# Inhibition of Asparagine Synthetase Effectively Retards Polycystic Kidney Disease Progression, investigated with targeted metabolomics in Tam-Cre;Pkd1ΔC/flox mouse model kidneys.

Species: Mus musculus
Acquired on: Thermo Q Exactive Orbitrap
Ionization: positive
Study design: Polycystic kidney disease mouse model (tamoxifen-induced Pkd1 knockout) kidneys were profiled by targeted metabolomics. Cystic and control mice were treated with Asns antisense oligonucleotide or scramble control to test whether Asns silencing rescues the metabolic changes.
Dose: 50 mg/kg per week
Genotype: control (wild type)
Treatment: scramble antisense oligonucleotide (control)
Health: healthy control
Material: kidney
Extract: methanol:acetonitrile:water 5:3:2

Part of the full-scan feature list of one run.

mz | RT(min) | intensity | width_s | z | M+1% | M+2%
119.029 | 1.76 | 1.2e5 | 2 | - | - | -
235.118 | 1.76 | 8.9e4 | 1 | - | - | -
457.182 | 1.76 | 8.3e4 | 1 | - | - | -
710.508 | 1.76 | 7.9e4 | 2 | - | - | -
117.028 | 1.76 | 7.8e4 | 2 | - | - | -
256.175 | 1.76 | 1.7e6 | 1 | 1 | 10 | -
284.207 | 1.76 | 6.8e5 | 1 | - | - | -
678.291 | 1.76 | 4.9e5 | 1 | - | - | -
147.038 | 1.76 | 1.9e5 | 1 | - | - | -
113.528 | 1.76 | 1.3e5 | 2 | - | - | -
227.983 | 1.76 | 9.5e4 | 6 | - | - | -
176.074 | 1.77 | 1.7e6 | 2 | 1 | 7 | 5
275.110 | 1.77 | 7.5e5 | 1 | - | - | -
253.128 | 1.77 | 6.4e5 | 1 | - | - | -
299.161 | 1.77 | 6.1e5 | 1 | - | - | -
270.155 | 1.77 | 4.5e5 | 1 | - | - | -
814.770 | 1.77 | 3.9e5 | 1 | 2 | 56 | -
284.155 | 1.77 | 3.1e5 | 1 | - | - | -
813.770 | 1.77 | 2.8e5 | 1 | - | - | -
156.991 | 1.77 | 2.4e5 | 7 | - | - | -
277.105 | 1.77 | 2.1e5 | 1 | - | - | -
255.090 | 1.77 | 1.4e5 | 1 | - | - | -
316.197 | 1.77 | 1.1e5 | 1 | - | - | -
159.047 | 1.77 | 7.7e4 | 1 | - | - | -
276.158 | 1.77 | 2.1e6 | 1 | 2 | 35 | -
306.169 | 1.77 | 1.9e6 | 1 | 2 | 29 | -
178.134 | 1.77 | 4.5e5 | 1 | - | - | -
294.861 | 1.77 | 1.7e5 | 1 | - | - | -
290.160 | 1.77 | 1.3e5 | 1 | - | - | -
237.123 | 1.77 | 1.1e5 | 1 | - | - | -
128.071 | 1.77 | 9.9e4 | 10 | - | - | -
292.376 | 1.77 | 9.9e4 | 5 | - | - | -
112.528 | 1.78 | 8.7e5 | 55 | - | - | -
231.170 | 1.78 | 4.7e5 | 1 | - | - | -
242.011 | 1.78 | 1.7e5 | 2 | - | - | -
305.157 | 1.78 | 2.2e6 | 1 | 1 | 12 | -
319.136 | 1.78 | 8.1e5 | 1 | - | - | -
328.233 | 1.78 | 5.4e5 | 1 | - | - | -
100.076 | 1.78 | 5.0e5 | 33 | - | - | -
206.048 | 1.78 | 3.0e5 | 2 | - | - | -
169.051 | 1.78 | 2.3e5 | 1 | - | - | -
457.112 | 1.78 | 1.7e5 | 1 | - | - | -
357.968 | 1.78 | 1.5e5 | 2 | - | - | -
342.212 | 1.78 | 9.7e4 | 1 | - | - | -
318.887 | 1.78 | 8.7e4 | 10 | - | - | -
295.129 | 1.79 | 1.4e6 | 1 | 1 | 13 | -
314.181 | 1.79 | 1.3e6 | 1 | 1 | 13 | -
297.154 | 1.79 | 5.0e5 | 1 | - | - | -
206.045 | 1.79 | 3.3e5 | 1 | - | - | -
99.081 | 1.79 | 2.2e5 | 2 | - | - | -
348.070 | 1.79 | 2.0e5 | 3 | - | - | -
180.102 | 1.79 | 1.9e5 | 1 | - | - | -
327.201 | 1.79 | 2.3e6 | 1 | 1 | 15 | -
349.183 | 1.79 | 1.2e6 | 1 | 1 | 14 | -
265.155 | 1.79 | 2.8e5 | 1 | - | - | -
191.064 | 1.79 | 2.6e5 | 1 | - | - | -
372.259 | 1.79 | 2.5e5 | 1 | - | - | -
365.157 | 1.79 | 1.9e5 | 1 | - | - | -
439.101 | 1.79 | 1.9e5 | 3 | - | - | -
135.102 | 1.79 | 1.8e5 | 2 | - | - | -
263.139 | 1.79 | 1.3e5 | 2 | - | - | -
157.084 | 1.79 | 1.2e5 | 4 | - | - | -
187.096 | 1.79 | 1.0e5 | 10 | - | - | -
358.207 | 1.79 | 1.7e6 | 1 | 1 | 15 | -
246.170 | 1.79 | 1.3e6 | 1 | 1 | 12 | -
371.228 | 1.79 | 1.3e6 | 1 | 1 | 21 | -
334.140 | 1.79 | 1.2e6 | 1 | - | - | -
393.209 | 1.79 | 1.0e6 | 1 | 1 | 18 | -
99.013 | 1.79 | 7.1e5 | 59 | - | - | -
245.186 | 1.79 | 7.0e5 | 1 | - | - | -
363.163 | 1.79 | 4.5e5 | 1 | - | - | -
341.181 | 1.79 | 3.0e5 | 1 | - | - | -
420.545 | 1.79 | 2.9e5 | 2 | 2 | 30 | -
262.111 | 1.79 | 2.5e5 | 1 | - | - | -
213.077 | 1.79 | 2.1e5 | 2 | - | - | -
420.041 | 1.79 | 9.9e4 | 2 | - | - | -
308.091 | 1.79 | 8.7e4 | 6 | - | - | -
402.233 | 1.80 | 1.5e6 | 1 | - | - | -
415.254 | 1.80 | 9.7e5 | 1 | 1 | 20 | -
90.507 | 1.80 | 5.3e5 | 5 | - | - | -
407.189 | 1.80 | 3.4e5 | 1 | - | - | -
190.050 | 1.80 | 3.1e5 | 1 | - | - | -
385.207 | 1.80 | 2.0e5 | 1 | - | - | -
112.520 | 1.80 | 1.5e5 | 5 | - | - | -
446.260 | 1.80 | 1.3e6 | 1 | 1 | 22 | 5
437.236 | 1.80 | 7.4e5 | 1 | - | - | -
233.095 | 1.80 | 6.6e5 | 1 | - | - | -
226.144 | 1.80 | 5.7e5 | 1 | - | - | -
429.233 | 1.80 | 1.5e5 | 1 | - | - | -
474.291 | 1.80 | 7.9e4 | 2 | - | - | -
490.286 | 1.81 | 1.1e6 | 1 | - | - | -
279.170 | 1.81 | 8.7e5 | 1 | 1 | 12 | -
190.090 | 1.81 | 8.4e5 | 1 | - | - | -
475.846 | 1.81 | 8.1e5 | 1 | - | - | -
459.280 | 1.81 | 7.7e5 | 1 | 1 | 23 | -
481.262 | 1.81 | 6.6e5 | 1 | - | - | -
503.306 | 1.81 | 6.1e5 | 1 | - | - | -
115.964 | 1.81 | 5.1e5 | 2 | - | - | -
309.145 | 1.81 | 5.0e5 | 1 | - | - | -
525.288 | 1.81 | 4.6e5 | 1 | - | - | -
130.159 | 1.81 | 4.6e5 | 1 | - | - | -
473.848 | 1.81 | 4.1e5 | 1 | - | - | -
477.844 | 1.81 | 4.0e5 | 1 | - | - | -
480.825 | 1.81 | 3.5e5 | 1 | - | - | -
302.196 | 1.81 | 3.4e5 | 1 | - | - | -
451.215 | 1.81 | 2.8e5 | 1 | - | - | -
434.820 | 1.81 | 2.7e5 | 1 | - | - | -
478.827 | 1.81 | 2.1e5 | 1 | - | - | -
257.103 | 1.81 | 2.0e5 | 1 | - | - | -
279.116 | 1.81 | 2.0e5 | 1 | - | - | -
436.818 | 1.81 | 1.9e5 | 1 | - | - | -
482.823 | 1.81 | 1.6e5 | 1 | - | - | -
432.822 | 1.81 | 1.3e5 | 1 | - | - | -
318.181 | 1.81 | 1.1e5 | 1 | - | - | -
460.239 | 1.81 | 9.5e4 | 2 | - | - | -
186.058 | 1.81 | 8.6e4 | 2 | - | - | -
564.359 | 1.81 | 2.4e6 | 1 | 1 | 24 | -
276.126 | 1.81 | 7.7e5 | 1 | - | - | -
534.312 | 1.81 | 5.6e5 | 1 | - | - | -
547.333 | 1.81 | 4.8e5 | 1 | - | - | -
569.314 | 1.81 | 3.2e5 | 1 | - | - | -
178.061 | 1.81 | 2.9e5 | 1 | - | - | -
284.170 | 1.81 | 1.4e5 | 1 | - | - | -
431.097 | 1.81 | 1.3e5 | 1 | - | - | -
154.967 | 1.81 | 1.1e5 | 64 | - | - | -
181.061 | 1.81 | 9.4e4 | 1 | - | - | -
107.518 | 1.81 | 9.1e4 | 20 | - | - | -
318.227 | 1.81 | 8.9e4 | 1 | - | - | -
122.027 | 1.81 | 8.9e4 | 2 | - | - | -
548.292 | 1.81 | 7.9e4 | 2 | - | - | -
608.385 | 1.82 | 1.7e6 | 1 | 1 | 29 | -
114.091 | 1.82 | 1.5e6 | 1 | - | - | -
316.212 | 1.82 | 1.1e6 | 1 | 1 | 15 | -
652.412 | 1.82 | 1.1e6 | 1 | 1 | 31 | -
335.223 | 1.82 | 3.9e5 | 1 | - | - | -
318.196 | 1.82 | 3.7e5 | 1 | - | - | -
578.338 | 1.82 | 3.5e5 | 1 | - | - | -
326.709 | 1.82 | 3.5e5 | 1 | - | - | -
591.359 | 1.82 | 3.3e5 | 1 | - | - | -
613.341 | 1.82 | 2.3e5 | 1 | - | - | -
337.700 | 1.82 | 2.2e5 | 1 | - | - | -
606.370 | 1.82 | 7.9e4 | 1 | - | - | -
99.014 | 1.82 | 2.3e6 | 64 | - | - | -
260.186 | 1.82 | 1.7e6 | 1 | 1 | 13 | -
357.236 | 1.82 | 1.1e6 | 1 | 2 | 30 | -
379.249 | 1.82 | 1.0e6 | 1 | 2 | 30 | -
401.262 | 1.82 | 9.3e5 | 1 | 2 | 47 | -
348.722 | 1.82 | 6.5e5 | 1 | 2 | 37 | -
370.735 | 1.82 | 6.4e5 | 1 | - | - | -
696.438 | 1.82 | 4.7e5 | 1 | 1 | 41 | -
340.209 | 1.82 | 4.6e5 | 1 | 2 | 31 | -
392.749 | 1.82 | 4.6e5 | 1 | - | - | -
99.011 | 1.82 | 3.4e5 | 12 | - | - | -
384.235 | 1.82 | 3.3e5 | 1 | - | - | -
362.222 | 1.82 | 2.9e5 | 2 | - | - | -
359.713 | 1.82 | 2.8e5 | 1 | - | - | -
381.726 | 1.82 | 2.4e5 | 1 | - | - | -
328.915 | 1.82 | 2.2e5 | 1 | - | - | -
304.212 | 1.82 | 1.8e5 | 2 | - | - | -
256.027 | 1.82 | 1.7e5 | 1 | - | - | -
119.029 | 1.82 | 1.6e5 | 4 | - | - | -
328.197 | 1.82 | 1.5e5 | 1 | - | - | -
275.106 | 1.82 | 1.2e5 | 2 | - | - | -
170.469 | 1.82 | 8.6e4 | 8 | - | - | -
303.058 | 1.82 | 7.8e4 | 2 | - | - | -
423.275 | 1.83 | 5.9e5 | 1 | 2 | 45 | -
445.288 | 1.83 | 5.5e5 | 1 | - | - | -
215.125 | 1.83 | 4.4e5 | 2 | - | - | -
414.762 | 1.83 | 3.9e5 | 1 | 2 | 48 | -
225.160 | 1.83 | 2.8e5 | 2 | - | - | -
102.034 | 1.83 | 2.7e5 | 9 | - | - | -
436.775 | 1.83 | 2.7e5 | 1 | - | - | -
406.248 | 1.83 | 2.1e5 | 1 | - | - | -
425.753 | 1.83 | 1.7e5 | 1 | - | - | -
216.196 | 1.83 | 1.6e5 | 2 | - | - | -
406.164 | 1.83 | 1.5e5 | 1 | - | - | -
386.239 | 1.83 | 1.4e5 | 2 | - | - | -
108.015 | 1.83 | 1.3e5 | 12 | - | - | -
189.148 | 1.83 | 1.3e5 | 2 | - | - | -
159.084 | 1.83 | 1.0e5 | 2 | - | - | -
110.523 | 1.83 | 7.9e4 | 2 | - | - | -
68.993 | 1.83 | 7.5e5 | 4 | - | - | -
220.137 | 1.83 | 5.8e5 | 1 | - | - | -
90.507 | 1.83 | 5.4e5 | 2 | - | - | -
467.301 | 1.83 | 4.7e5 | 1 | 2 | 45 | -
489.314 | 1.83 | 4.0e5 | 1 | - | - | -
341.973 | 1.83 | 3.4e5 | 2 | - | - | -
533.341 | 1.83 | 2.9e5 | 1 | - | - | -
259.202 | 1.83 | 2.9e5 | 1 | - | - | -
171.138 | 1.83 | 2.6e5 | 2 | - | - | -
458.788 | 1.83 | 2.4e5 | 1 | - | - | -
193.143 | 1.83 | 2.2e5 | 1 | - | - | -
203.110 | 1.83 | 2.0e5 | 1 | - | - | -
112.520 | 1.83 | 2.0e5 | 2 | - | - | -
434.195 | 1.83 | 2.0e5 | 1 | - | - | -
372.238 | 1.83 | 1.6e5 | 1 | - | - | -
239.175 | 1.83 | 1.5e5 | 2 | - | - | -
382.999 | 1.83 | 1.1e5 | 1 | - | - | -
511.829 | 1.83 | 9.9e4 | 1 | - | - | -
85.029 | 1.83 | 7.9e4 | 1 | - | - | -
